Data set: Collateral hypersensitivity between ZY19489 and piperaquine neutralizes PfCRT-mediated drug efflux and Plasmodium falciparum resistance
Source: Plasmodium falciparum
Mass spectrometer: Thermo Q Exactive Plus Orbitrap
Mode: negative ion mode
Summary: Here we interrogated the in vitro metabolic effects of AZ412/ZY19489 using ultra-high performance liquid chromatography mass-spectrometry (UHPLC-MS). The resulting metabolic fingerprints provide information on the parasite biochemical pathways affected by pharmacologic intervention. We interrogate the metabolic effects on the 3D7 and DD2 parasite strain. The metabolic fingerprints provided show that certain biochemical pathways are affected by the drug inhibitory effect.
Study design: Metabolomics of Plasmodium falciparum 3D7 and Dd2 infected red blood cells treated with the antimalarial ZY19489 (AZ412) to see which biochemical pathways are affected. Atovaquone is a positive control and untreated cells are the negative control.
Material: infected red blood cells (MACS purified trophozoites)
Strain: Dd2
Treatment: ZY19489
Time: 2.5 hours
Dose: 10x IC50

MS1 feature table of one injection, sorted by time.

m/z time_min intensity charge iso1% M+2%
152.072 15.40 8.7e4 - - -
186.114 15.41 4.2e5 1 10 -
250.115 15.41 1.4e5 - - -
230.140 15.41 1.1e5 - - -
215.093 15.42 1.9e5 - - -
226.070 15.42 1.6e5 - - -
166.087 15.42 1.3e5 - - -
116.072 15.42 8.6e4 - - -
181.124 15.45 1.5e5 - - -
290.198 15.45 8.1e4 - - -
243.124 15.45 7.2e4 - - -
188.093 15.46 2.2e5 - - -
219.087 15.46 1.6e5 - - -
304.553 15.48 1.9e5 2 20 -
261.135 15.48 1.4e5 - - -
632.096 15.48 8.2e4 - - -
240.124 15.50 7.6e4 - - -
328.250 15.51 8.2e4 - - -
503.960 15.54 3.6e5 1 9 4
657.942 15.54 2.7e5 1 11 4
679.924 15.54 7.0e4 - - -
359.125 15.57 1.4e5 1 31 -
579.028 15.58 3.3e5 1 18 5
333.112 15.60 3.2e5 1 17 33
481.085 15.60 1.1e5 1 21 -
343.140 15.61 5.1e5 1 17 7
627.123 15.62 3.9e5 1 20 4
323.131 15.62 9.0e4 1 16 -
300.218 15.65 1.0e5 1 19 -
543.966 15.66 1.9e5 1 11 -
697.948 15.66 1.1e5 1 12 -
496.989 15.66 6.7e4 - - -
418.956 15.67 8.5e4 - - -
303.193 15.68 2.5e5 1 19 -
286.166 15.70 2.7e5 - - -
388.945 15.70 2.4e5 1 7 -
787.944 15.71 2.8e5 1 16 6
462.899 15.71 1.3e5 - - -
534.197 15.71 1.1e5 1 17 -
262.122 15.71 7.8e4 - - -
552.893 15.71 5.0e5 1 8 5
362.920 15.71 3.2e5 1 6 -
706.876 15.71 1.8e5 1 9 -
818.853 15.71 7.6e4 - - -
796.871 15.72 2.3e5 1 11 9
290.948 15.72 1.4e5 - - -
538.897 15.72 8.2e4 - - -
402.995 15.73 2.1e5 1 11 -
878.073 15.73 1.1e5 1 18 -
770.903 15.74 1.3e5 - - -
264.997 15.74 9.6e4 - - -
504.944 15.75 3.4e5 1 11 5
658.926 15.75 3.1e5 1 11 -
508.977 15.75 1.2e5 1 11 -
523.168 15.75 9.6e4 1 19 -
580.929 15.75 8.4e4 - - -
934.136 15.75 7.2e4 1 26 -
282.148 15.76 4.6e5 1 14 35
264.984 15.76 9.1e4 - - -
264.923 15.76 8.2e4 - - -
350.180 15.77 1.0e5 1 12 -
771.949 15.82 6.3e5 1 15 6
744.084 15.82 3.8e5 1 23 6
784.151 15.82 1.1e5 1 35 -
357.276 15.82 9.0e4 1 26 -
314.234 15.82 8.1e4 1 23 -
989.957 15.82 7.2e4 1 30 -
703.935 15.83 1.2e5 - - -
505.904 15.83 1.2e5 1 13 -
506.064 15.83 1.0e5 - - -
506.004 15.84 1.6e5 - - -
506.071 15.84 1.4e5 - - -
603.956 15.87 6.0e5 1 15 4
524.961 15.87 5.0e5 1 8 3
778.460 15.87 2.0e5 1 19 -
646.882 15.87 1.3e5 1 13 -
525.462 15.87 1.2e5 - - -
426.023 15.87 9.4e4 1 11 -
621.930 15.88 1.0e5 1 16 52
532.443 15.88 9.5e4 - - -
778.962 15.88 8.7e4 1 15 -
533.949 15.88 7.4e4 2 35 -
513.973 15.88 7.3e4 1 15 -
620.928 15.89 7.3e4 - - -
620.427 15.90 2.3e5 1 10 -
987.978 15.90 9.9e4 1 24 -
505.865 15.91 7.1e4 - - -
734.864 15.92 4.3e5 1 17 5
300.255 15.92 1.8e5 1 19 -
366.928 15.92 1.7e5 - - -
293.140 15.93 9.1e4 1 21 -
502.966 15.93 7.6e4 1 13 -
313.130 15.94 1.1e5 1 18 -
373.151 15.94 9.8e4 1 22 -
411.396 15.95 8.9e4 1 32 -
392.264 16.01 2.0e5 1 16 -
391.268 16.01 9.3e4 1 16 34
343.261 16.05 8.6e4 1 22 -
401.339 16.05 7.9e4 1 25 -
415.355 16.06 2.6e5 1 26 3
266.104 16.06 7.1e4 1 13 -
347.256 16.07 1.2e5 1 19 -
361.272 16.08 4.2e5 1 20 2
337.227 16.08 8.1e4 1 18 33
254.067 16.09 7.6e4 1 11 -
256.229 16.12 2.6e5 1 16 -
428.132 16.17 9.9e4 2 37 -
343.141 16.22 1.9e5 1 17 -
333.112 16.23 7.9e4 1 19 33
652.212 16.28 2.2e5 1 28 6
272.114 16.29 2.4e5 1 12 -
260.187 16.35 9.8e4 1 15 -
340.261 16.35 6.7e4 1 18 16
371.060 16.36 6.0e5 1 21 5
399.324 16.36 2.2e5 1 28 -
270.208 16.38 2.2e5 1 16 -
356.209 16.38 1.4e5 1 19 -
385.308 16.38 1.3e5 1 26 -
272.151 16.38 9.6e4 1 16 -
262.038 16.41 3.8e5 - - -
263.035 16.41 2.6e5 - - -
261.042 16.41 2.4e5 - - -
270.135 16.41 1.7e5 1 14 -
254.213 16.41 1.3e5 1 15 -
268.229 16.41 1.1e5 1 18 -
300.218 16.41 1.1e5 1 17 8
256.120 16.41 8.3e4 - - -
475.355 16.44 7.7e4 1 31 -
293.080 16.45 2.4e5 1 17 -
364.214 16.45 2.2e5 1 23 -
378.229 16.45 9.3e4 1 22 -
382.224 16.45 8.7e4 1 26 -
260.046 16.45 7.6e4 - - -
306.045 16.46 9.2e4 - - -
298.239 16.47 1.3e5 1 18 -
292.139 16.50 6.9e4 - - -
397.308 16.51 1.6e5 1 24 -
428.132 16.51 7.3e4 2 37 -
284.224 16.52 1.1e5 1 17 -
316.141 16.53 1.2e5 - - -
273.182 16.56 8.4e4 1 14 -
415.319 16.57 1.1e5 1 25 -
250.182 16.57 1.0e5 1 18 -
345.276 16.58 9.2e4 1 21 -
285.255 16.59 1.0e5 1 17 -
594.006 16.60 1.2e5 1 15 -
515.407 16.62 6.9e4 1 29 -
358.224 16.64 1.1e5 1 20 -
432.261 16.64 9.4e4 1 24 -
273.113 16.65 5.2e5 1 9 16
265.127 16.65 4.5e5 - - -
272.117 16.65 3.9e5 1 9 17
327.199 16.65 3.2e5 1 17 -
264.131 16.65 2.0e5 1 10 -
388.271 16.65 1.9e5 - - -
317.120 16.65 1.1e5 1 7 13
341.195 16.65 1.0e5 1 19 13
316.124 16.65 1.0e5 - - -
333.193 16.65 9.7e4 1 17 -
271.121 16.65 9.6e4 - - -
357.049 16.65 9.3e4 1 12 -
326.203 16.65 7.9e4 1 12 70
287.129 16.66 9.1e4 1 10 -
517.423 16.68 1.7e5 1 28 5
446.350 16.68 7.4e4 1 24 -
535.085 16.69 3.7e5 2 38 -
296.187 16.69 2.5e5 1 16 -
392.265 16.72 1.3e5 1 14 -
260.151 16.72 7.5e4 - - -
261.135 16.74 1.4e5 1 12 -
395.292 16.77 6.9e4 1 25 -
256.156 16.78 1.6e5 1 14 -
282.148 16.79 3.1e5 1 12 31
360.182 16.79 1.9e5 1 12 9
359.186 16.79 1.4e5 1 11 17
300.218 16.79 1.1e5 1 17 -
292.177 16.79 7.6e4 1 16 -
272.168 16.80 9.2e4 - - -
387.287 16.80 8.4e4 - - -
287.198 16.84 3.7e5 1 15 -
300.182 16.84 8.8e4 1 15 -
268.229 16.91 1.8e5 1 17 -
357.313 16.92 4.6e5 1 21 2
393.290 16.92 7.2e4 1 24 28
259.167 16.96 3.5e5 1 14 -
808.120 16.98 2.0e5 1 26 5
359.126 17.00 1.6e5 1 21 -
413.339 17.07 1.0e5 1 27 -
459.309 17.10 7.1e4 1 27 -
317.158 17.11 3.6e5 1 10 25
294.133 17.11 1.4e5 1 16 -
634.322 17.12 5.8e5 1 31 6
326.198 17.14 1.6e5 1 18 -
302.198 17.15 3.2e5 1 18 -
355.261 17.19 3.8e5 1 20 2
285.255 17.19 1.9e5 1 18 -
345.276 17.19 1.6e5 - - -
258.135 17.24 1.6e5 1 13 -
264.034 17.24 8.8e4 - - -
254.140 17.29 4.1e5 1 14 -
